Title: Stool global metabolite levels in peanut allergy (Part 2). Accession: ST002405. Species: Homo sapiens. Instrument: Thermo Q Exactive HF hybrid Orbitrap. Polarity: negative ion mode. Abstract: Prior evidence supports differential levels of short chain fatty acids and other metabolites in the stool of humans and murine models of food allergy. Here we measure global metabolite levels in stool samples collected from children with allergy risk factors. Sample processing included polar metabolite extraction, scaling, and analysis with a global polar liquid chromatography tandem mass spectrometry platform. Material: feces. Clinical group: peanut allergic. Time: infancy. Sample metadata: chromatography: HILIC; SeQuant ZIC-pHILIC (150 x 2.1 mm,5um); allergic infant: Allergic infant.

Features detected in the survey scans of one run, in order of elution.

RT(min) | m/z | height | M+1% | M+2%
3.70 | 624.3383 | 1.7e5 | 39 | -
3.70 | 378.1195 | 8.9e4 | - | -
3.70 | 88.0392 | 7.4e4 | - | -
3.70 | 96.9686 | 6.8e4 | - | -
3.70 | 437.2538 | 6.1e4 | - | -
3.70 | 183.0489 | 6.0e4 | - | -
3.70 | 210.1255 | 5.3e4 | - | -
3.70 | 223.0935 | 5.3e4 | - | -
3.70 | 489.2459 | 5.0e4 | - | -
3.73 | 134.0062 | 1.4e5 | - | -
3.73 | 151.0394 | 9.6e4 | - | -
3.73 | 423.2245 | 5.5e4 | - | -
3.73 | 201.0763 | 5.3e4 | - | -
3.73 | 137.0237 | 5.3e4 | - | -
3.73 | 338.1723 | 5.2e4 | - | -
3.73 | 171.1384 | 5.1e4 | - | -
3.73 | 300.1552 | 4.5e4 | - | -
3.75 | 169.0983 | 1.1e5 | 40 | -
3.75 | 130.0866 | 1.0e5 | - | -
3.75 | 187.0607 | 1.0e5 | - | -
3.75 | 131.0431 | 9.7e4 | - | -
3.75 | 116.0706 | 9.0e4 | - | -
3.75 | 91.0389 | 7.2e4 | - | -
3.75 | 384.1852 | 5.9e4 | - | -
3.75 | 111.0191 | 5.9e4 | - | -
3.75 | 373.1728 | 4.7e4 | - | -
3.78 | 205.0353 | 8.7e4 | - | -
3.78 | 493.1462 | 4.5e4 | - | -
3.78 | 123.9012 | 4.5e4 | - | -
3.81 | 299.1499 | 2.5e5 | - | -
3.81 | 137.0601 | 2.2e5 | - | -
3.81 | 286.1407 | 1.6e5 | - | -
3.81 | 172.1165 | 8.5e4 | - | -
3.84 | 131.0982 | 7.9e4 | - | -
3.84 | 534.3070 | 5.4e4 | - | -
3.84 | 164.0205 | 5.1e4 | - | -
3.84 | 86.0236 | 4.9e4 | - | -
3.89 | 84.0080 | 3.7e5 | - | -
3.89 | 132.0740 | 3.0e5 | - | -
3.89 | 166.0586 | 5.1e4 | - | -
